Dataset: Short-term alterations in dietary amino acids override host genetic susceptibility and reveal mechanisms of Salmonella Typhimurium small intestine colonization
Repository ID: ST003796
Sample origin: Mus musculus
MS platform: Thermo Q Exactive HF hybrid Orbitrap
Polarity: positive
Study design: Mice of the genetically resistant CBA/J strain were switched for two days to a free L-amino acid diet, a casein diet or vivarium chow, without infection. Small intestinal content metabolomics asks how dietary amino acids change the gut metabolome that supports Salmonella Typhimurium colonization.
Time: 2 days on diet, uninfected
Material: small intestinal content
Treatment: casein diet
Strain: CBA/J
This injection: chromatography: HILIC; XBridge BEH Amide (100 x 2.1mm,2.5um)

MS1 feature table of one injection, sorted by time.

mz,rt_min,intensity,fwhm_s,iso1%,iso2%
533.2810,3.71,1.2e6,9,-,-
330.2385,3.71,9.1e5,7,-,-
533.3768,3.71,1.1e6,9,-,-
515.3159,3.72,1.1e6,25,-,-
534.3590,3.72,6.8e5,18,-,-
533.2598,3.72,6.2e5,7,-,-
104.1070,3.72,2.7e6,1,-,-
533.2878,3.72,1.3e6,16,28,17
516.3206,3.72,8.0e5,6,-,-
537.3371,3.72,6.8e5,6,-,-
1042.6067,3.72,6.3e5,1,-,-
498.2667,3.73,4.2e5,16,-,-
534.3045,3.73,1.7e6,20,-,-
559.3406,3.73,1.1e6,23,-,-
533.4144,3.73,8.2e5,2,-,-
131.0855,3.73,7.1e5,17,-,-
210.1358,3.73,6.6e5,15,-,-
617.3655,3.73,4.2e5,7,-,-
114.6190,3.74,2.6e6,18,-,-
157.1013,3.74,1.5e6,13,-,-
114.7304,3.74,1.4e6,18,-,-
199.1482,3.74,1.1e6,19,-,-
143.0856,3.74,1.1e6,15,-,-
128.0620,3.74,1.1e6,18,-,-
319.2420,3.74,8.8e5,17,-,-
129.0698,3.74,7.2e5,11,-,-
257.8945,3.74,4.3e5,16,-,-
228.1465,3.74,4.2e5,7,-,-
534.3091,3.74,1.7e6,18,-,-
227.1430,3.74,1.5e6,19,-,-
263.1424,3.74,1.3e6,13,-,-
105.0699,3.74,9.3e5,19,-,-
119.0855,3.74,9.1e5,18,-,-
116.5108,3.74,7.8e5,18,-,-
213.1638,3.74,7.5e5,11,-,-
533.5571,3.74,5.8e5,16,-,-
133.1011,3.74,5.2e5,7,-,-
1041.1056,3.75,3.3e6,16,-,-
209.1325,3.75,2.9e6,8,-,-
133.5798,3.75,1.6e6,21,-,-
183.1169,3.75,1.4e6,17,-,-
159.1169,3.75,1.1e6,17,-,-
516.2759,3.75,6.8e5,8,-,-
156.0935,3.75,5.2e5,6,-,-
194.1091,3.75,4.2e5,9,-,-
533.1009,3.75,5.8e5,4,-,-
211.1481,3.76,8.4e5,6,-,-
533.2946,3.76,2.1e6,21,-,-
208.0638,3.76,9.2e5,17,-,-
185.0962,3.77,5.0e5,7,-,-
165.0700,3.77,5.2e5,9,-,-
133.3310,3.78,2.5e6,2,-,-
155.0855,3.78,8.4e5,7,-,-
534.2977,3.78,7.0e5,5,-,-
141.0699,3.79,8.4e5,19,-,-
115.0541,3.79,6.3e5,10,-,-
516.3217,3.79,5.9e5,4,-,-
533.5501,3.79,5.4e5,20,-,-
181.1012,3.81,5.8e5,3,-,-
533.2744,3.81,9.4e5,5,-,-
533.3494,3.82,3.6e6,3,-,-
516.3200,3.82,6.3e5,8,-,-
427.2915,3.84,1.0e6,10,-,-
533.3812,3.85,7.0e5,4,-,-
825.5073,3.85,5.9e5,4,-,-
516.2815,3.85,5.9e5,1,-,-
799.4842,3.86,6.2e5,6,-,-
533.3495,3.88,2.5e6,6,-,-
316.2230,3.88,2.1e6,8,-,-
512.3449,3.88,6.2e5,8,-,-
104.3778,3.88,5.4e5,7,-,-
415.2914,3.88,4.5e5,2,-,-
103.8385,3.89,1.5e6,7,-,-
317.2265,3.89,5.2e5,5,-,-
104.3766,3.89,1.4e6,7,-,-
103.8373,3.89,6.1e5,7,-,-
336.1375,3.90,1.3e6,7,-,-
105.1041,3.90,2.3e6,6,-,-
265.1546,3.91,3.1e6,6,-,-
298.1146,3.91,4.4e5,4,-,-
817.4273,3.91,8.9e5,7,-,-
348.1951,3.91,4.9e5,4,-,-
514.2831,3.91,6.4e5,13,-,-
266.1581,3.92,5.3e5,6,-,-
105.1041,3.92,1.9e6,3,-,-
129.0725,3.92,8.0e5,34,-,-
773.9442,3.92,7.2e5,3,49,-
818.4303,3.92,4.2e5,4,-,-
444.1864,3.92,4.2e5,6,-,-
532.3140,3.93,1.2e6,13,-,-
782.9594,3.93,1.2e6,1,-,-
472.3131,3.93,8.2e5,7,-,-
497.3046,3.93,6.6e5,11,-,-
126.0662,3.93,6.5e5,6,-,-
782.4580,3.95,1.2e6,6,-,-
304.1655,3.95,6.2e5,5,-,-
774.4463,3.95,5.2e5,6,-,-
104.1091,3.95,2.1e6,2,-,-
104.1097,3.95,1.6e6,2,-,-
401.2759,3.95,5.6e5,7,-,-
538.2808,3.96,1.2e6,29,35,-
746.4619,3.96,1.1e6,9,-,-
783.4604,3.96,6.1e5,7,54,-
790.9708,3.96,5.9e5,4,84,-
502.3235,3.97,1.2e6,9,-,-
562.3609,3.98,4.5e5,9,-,-
105.1132,3.98,4.4e5,2,-,-
160.1333,3.98,1.4e6,5,-,-
747.4650,3.98,5.2e5,7,29,-
561.3568,3.99,1.6e6,8,-,-
619.4103,3.99,4.9e5,5,48,-
70.2655,3.99,4.8e5,5,-,-
76.0758,4.00,1.1e6,2,-,-
516.2814,4.00,5.0e5,4,-,-
92.0372,4.01,8.5e5,8,-,-
374.2761,4.02,7.9e5,8,-,-
560.3768,4.02,5.9e5,7,-,-
149.1367,4.02,1.0e6,7,-,-
74.0964,4.02,1.6e6,10,-,-
105.1103,4.03,2.5e6,1,-,-
76.0758,4.05,2.0e6,5,5,-
102.1279,4.05,4.4e5,7,-,-
289.2234,4.06,1.2e6,11,-,-
346.2336,4.06,7.3e5,10,-,-
721.5066,4.07,4.3e5,13,-,-
92.0372,4.07,8.3e5,44,-,-
497.3448,4.09,5.8e5,10,-,-
293.1131,4.09,5.1e5,7,-,-
582.3973,4.09,5.4e5,7,31,-
76.0758,4.11,8.3e5,2,-,-
513.2996,4.12,1.5e6,12,29,5
360.2604,4.12,1.6e6,5,19,-
459.3289,4.12,7.5e5,7,-,-
496.2728,4.12,1.9e6,12,25,4
478.2622,4.12,1.1e6,12,28,-
423.1873,4.12,1.0e6,7,-,-
386.2761,4.12,5.5e5,9,19,-
445.3133,4.12,4.2e5,5,22,-
519.3097,4.13,1.9e6,14,24,-
297.1268,4.14,1.2e6,9,-,-
105.1108,4.14,7.3e5,2,-,-
471.3290,4.14,7.1e5,5,26,-
303.2107,4.14,4.3e5,8,-,-
302.2075,4.16,2.9e6,8,-,-
439.2915,4.16,2.1e6,21,-,-
336.1375,4.16,4.4e5,6,-,-
113.0538,4.17,7.4e5,2,-,-
387.2601,4.17,5.9e5,8,-,-
440.2950,4.17,4.8e5,13,15,-
228.0979,4.18,3.2e6,2,-,-
304.1754,4.19,2.3e6,6,17,-
509.2892,4.20,8.6e5,6,26,6
546.3286,4.20,4.9e5,8,28,-
558.3321,4.20,4.3e5,6,27,-
458.2607,4.20,5.2e5,5,-,-
286.1509,4.21,8.8e5,7,-,-
514.2835,4.21,6.1e5,11,27,-
74.0964,4.23,3.6e6,12,-,-
263.1424,4.23,2.2e6,7,15,-
434.3265,4.23,1.5e6,10,27,-
530.3550,4.24,5.7e5,8,-,-
328.2230,4.24,2.6e6,16,-,-
549.3205,4.24,1.1e6,12,-,-
102.1279,4.24,5.5e5,13,-,-
491.2323,4.24,4.8e5,15,-,-
435.2580,4.24,4.5e5,8,25,-
250.0799,4.25,1.5e6,8,9,-
457.1943,4.25,1.0e6,8,14,-
555.3139,4.25,4.8e5,8,30,-
581.3656,4.26,8.9e5,7,32,-
229.1013,4.26,5.3e5,9,-,-
316.2231,4.27,1.9e6,8,18,-
90.0917,4.27,9.4e5,3,-,-
265.1547,4.28,3.4e6,6,15,1
507.2735,4.28,6.3e5,7,32,5
295.1653,4.29,3.5e6,7,17,1
90.0917,4.30,9.3e5,2,5,-
533.2725,4.30,6.4e5,8,32,-
371.3631,4.30,5.1e5,10,-,-
888.4693,4.30,5.0e5,16,-,-
497.1824,4.31,1.4e6,5,-,-
102.1279,4.32,5.8e5,44,-,-
500.1668,4.32,1.9e6,5,21,4
329.2263,4.32,4.7e5,15,-,-
563.2461,4.32,4.6e5,5,-,-
148.0427,4.33,7.0e5,7,-,-
887.4660,4.33,9.3e5,20,-,-
573.3606,4.34,2.2e6,6,30,5
431.2865,4.34,1.4e6,6,23,-
84.0812,4.34,5.4e5,2,-,-
541.1571,4.34,1.3e6,6,-,-
138.0493,4.34,9.5e5,7,6,-
548.2962,4.34,5.5e5,8,-,-
537.1690,4.35,2.2e6,6,21,5
127.1230,4.35,1.3e6,2,-,-
313.1254,4.35,7.1e5,6,15,-
273.0762,4.36,1.9e6,8,11,-
401.2759,4.36,7.0e5,20,-,-
287.1463,4.37,1.3e6,5,12,-
74.0964,4.37,3.6e6,8,-,-
104.1071,4.37,3.5e6,1,-,-
127.1230,4.37,1.6e6,1,8,-
291.0700,4.38,2.1e6,9,12,-
559.1509,4.38,7.4e5,6,-,-
563.1391,4.38,4.3e5,6,24,-
104.1071,4.39,3.2e6,1,-,-
127.1230,4.39,1.5e6,3,8,-
84.0813,4.39,8.6e5,6,7,-
295.0582,4.39,6.2e5,9,12,-
332.1245,4.40,1.1e6,5,-,-
329.1397,4.40,4.7e5,5,-,-
375.2027,4.40,5.1e5,7,23,-
74.0964,4.41,3.6e6,2,-,-
104.1071,4.41,2.9e6,2,-,-
361.2557,4.42,8.4e5,4,16,-
497.2355,4.42,7.7e5,5,22,4
375.2714,4.42,6.8e5,4,17,-
336.1917,4.43,5.4e5,9,-,-
74.0964,4.43,3.5e6,1,-,-
104.1071,4.43,2.7e6,18,-,-
74.0964,4.44,3.3e6,2,-,-
498.3287,4.44,4.6e5,6,26,-
148.0428,4.47,7.4e5,9,-,-
498.2817,4.47,7.4e5,6,23,5
572.2525,4.48,5.3e5,9,31,7
326.2074,4.48,3.6e6,20,16,1
290.0859,4.48,7.1e5,4,12,-
496.2514,4.49,1.4e6,3,25,4
74.0964,4.49,3.7e6,3,-,-
327.1523,4.49,1.1e6,3,11,110
558.3287,4.49,8.2e5,9,28,6
302.2075,4.50,2.5e6,13,-,-
302.1499,4.50,9.3e5,4,-,-
712.4238,4.51,7.9e5,6,-,-
148.0428,4.51,7.3e5,3,-,-
120.1019,4.51,1.1e6,5,-,-
312.1413,4.51,8.4e5,3,16,-
563.3362,4.51,2.1e6,7,30,5
546.3096,4.52,1.9e6,7,27,-
153.0538,4.52,9.1e5,6,-,-
535.2009,4.52,5.6e5,4,20,-
153.0601,4.52,2.7e6,1,3,-
362.2172,4.52,1.4e6,6,19,-
135.0302,4.52,7.8e5,3,7,-
120.1019,4.55,9.2e5,2,7,-
431.0973,4.55,4.5e5,6,-,-
190.0711,4.55,9.3e5,2,-,-
484.3130,4.55,5.8e5,11,22,-
713.0668,4.56,1.3e6,8,-,-
711.0698,4.56,1.1e6,8,16,-
715.0639,4.56,1.1e6,8,-,-
74.0964,4.57,3.6e6,4,-,-
190.0711,4.58,1.1e6,5,-,-
717.0609,4.58,5.9e5,8,9,-
375.1874,4.58,1.5e6,7,16,-
130.0500,4.58,8.2e5,6,-,-
306.1118,4.58,5.7e5,6,-,-
709.0727,4.58,5.5e5,9,-,-
533.2979,4.59,5.3e5,9,17,-
249.1268,4.60,2.2e6,8,12,-
247.1112,4.60,5.0e5,5,13,-
514.2836,4.60,4.3e5,8,30,-
532.2941,4.61,1.8e6,9,-,-
700.3862,4.61,9.1e5,8,83,-
380.2179,4.61,4.3e5,7,22,-
597.2876,4.61,2.6e6,8,30,9
549.3206,4.61,2.5e6,7,31,5
473.2972,4.63,1.3e6,5,24,3
602.3535,4.64,4.3e5,6,37,-
148.0428,4.65,5.8e5,11,-,-
407.2389,4.65,1.5e6,6,20,3
445.1929,4.65,4.5e5,4,20,-
205.0821,4.66,8.5e5,3,9,-
391.2186,4.67,1.6e6,3,13,-
601.3348,4.67,4.5e5,6,-,-
368.1428,4.67,6.0e5,4,15,-
459.2601,4.69,5.8e5,16,30,-
263.1391,4.69,3.4e6,6,16,-
360.1916,4.69,1.8e6,18,-,-
546.2924,4.71,4.7e5,6,-,-
74.0964,4.72,3.6e6,16,-,-
371.1925,4.72,4.7e5,6,19,-
205.0973,4.73,1.9e6,1,-,-
166.0864,4.74,1.6e6,3,-,-
347.0907,4.75,5.3e5,6,15,-
712.3196,4.76,7.7e5,8,-,-
431.2864,4.76,7.1e5,8,-,-
146.0925,4.77,1.1e6,5,-,-
332.2179,4.79,2.7e6,10,18,-
346.2336,4.79,9.7e5,7,18,-
208.1160,4.79,3.7e6,2,-,-
463.2583,4.79,1.6e6,6,23,6
690.3376,4.79,1.1e6,9,37,7
748.4237,4.79,1.0e6,5,42,-
354.1998,4.79,4.7e5,7,17,-
281.0988,4.79,1.3e6,5,-,-
550.3235,4.80,1.6e6,5,-,-
373.2444,4.81,3.7e6,11,-,-
174.1366,4.81,2.8e6,1,-,-
405.2166,4.81,1.7e6,5,17,-
498.3285,4.81,4.9e5,6,-,-
536.3079,4.81,4.7e5,4,-,-
334.1795,4.82,1.4e6,5,-,-
104.1071,4.82,1.3e6,12,-,-
385.2443,4.82,9.9e5,14,-,-
470.2973,4.82,6.2e5,7,23,-
499.2549,4.82,5.9e5,3,-,-
510.3287,4.82,5.0e5,11,30,-
218.0925,4.82,5.0e5,6,-,-
91.0545,4.83,6.7e5,2,-,-
159.0918,4.83,3.1e6,5,11,-
157.0761,4.83,1.6e6,7,12,-
132.0808,4.83,1.1e6,7,-,-
166.0807,4.83,7.5e5,2,-,-
166.0819,4.83,1.1e6,2,-,-
170.0601,4.83,5.3e5,7,-,-
166.0758,4.83,5.0e5,5,-,-
492.2814,4.84,2.1e6,5,24,-
562.2506,4.84,2.1e6,5,-,-
485.3164,4.84,1.9e6,5,-,-
506.2958,4.84,1.8e6,7,27,-
221.0921,4.84,6.1e5,6,-,-
688.4026,4.84,5.7e5,4,42,-
207.1039,4.84,5.7e5,7,-,-
651.2770,4.84,4.6e5,6,-,-
541.3430,4.84,4.2e5,11,-,-
128.1309,4.85,3.5e6,2,-,-
118.0650,4.85,3.1e6,3,-,-
562.3243,4.85,6.2e5,11,20,-
446.2395,4.85,4.7e5,7,27,-
425.2757,4.85,4.3e5,17,-,-
146.0601,4.85,2.6e6,7,10,-
412.2056,4.85,1.7e6,5,22,-
144.0808,4.85,1.5e6,6,15,-
523.2398,4.85,1.3e6,6,-,-
324.1892,4.85,7.6e5,11,-,-
130.0651,4.85,6.8e5,7,-,-
530.2974,4.85,5.9e5,15,31,-
563.2542,4.85,5.6e5,5,-,-
159.0917,4.86,2.8e6,3,-,-
192.0928,4.86,7.5e5,5,-,-
395.2264,4.86,7.4e5,13,-,-
374.2477,4.86,7.0e5,10,-,-
206.0947,4.86,6.4e5,7,-,-
453.2704,4.86,6.1e5,5,-,-
358.1606,4.86,2.4e6,6,20,-
380.1426,4.86,1.4e6,5,23,-
310.1735,4.86,1.4e6,6,-,-
399.2601,4.86,1.2e6,8,23,-
173.1302,4.86,9.2e5,2,-,-
374.2284,4.86,9.2e5,5,21,-
314.2072,4.86,7.3e5,12,24,-
122.0874,4.86,5.4e5,6,-,-
540.3392,4.86,1.5e6,14,-,-
91.0545,4.86,1.3e6,7,9,-
563.3182,4.86,9.8e5,4,29,-
612.3711,4.86,9.0e5,6,30,-
431.1688,4.86,7.4e5,5,-,-
558.2366,4.87,8.3e5,5,-,-
131.0492,4.87,2.5e6,4,-,-
167.0835,4.87,1.0e6,4,15,-
421.2438,4.87,8.3e5,4,-,-
529.3344,4.87,7.1e5,8,-,-
230.0980,4.87,6.3e5,3,-,-
617.2717,4.87,6.2e5,5,49,-
609.3874,4.87,4.2e5,7,-,-
118.0650,4.88,3.3e6,4,10,6
544.3342,4.88,7.5e5,5,27,-
188.0660,4.88,4.9e5,6,-,-
387.2600,4.88,2.7e6,5,20,-
322.1761,4.88,8.1e5,4,16,-
481.2573,4.88,8.0e5,6,25,-
166.6298,4.88,6.7e5,7,-,-
121.0778,4.88,6.7e5,5,-,-
249.0610,4.88,6.7e5,5,-,-
681.3777,4.88,6.2e5,8,-,-
149.0598,4.89,2.1e6,7,11,-
107.0491,4.89,1.6e6,7,12,-
77.0386,4.89,4.6e5,6,-,-
127.1247,4.90,1.0e6,7,-,-
165.5454,4.90,7.1e5,7,-,-
633.3603,4.90,6.4e5,8,-,-
93.0702,4.90,4.6e5,6,-,-
239.1366,4.90,1.5e6,6,-,-
173.1303,4.90,1.3e6,5,-,-
433.2444,4.90,7.7e5,19,28,-
375.2025,4.90,6.6e5,5,-,-
72.0807,4.90,5.2e5,5,-,-
132.1019,4.90,1.7e6,1,-,-
167.0842,4.90,8.9e5,1,-,-
166.0824,4.91,1.9e6,4,-,-
447.1873,4.91,6.1e5,15,-,-
166.0928,4.91,5.8e5,5,-,-
388.1841,4.91,5.2e5,4,25,-
409.2419,4.91,4.9e5,6,25,-
235.1189,4.91,4.6e5,8,-,-
167.0920,4.91,4.2e5,2,-,-
630.3817,4.91,1.5e6,5,31,6
524.2537,4.91,1.5e6,5,32,-
364.1902,4.91,1.3e6,5,-,-
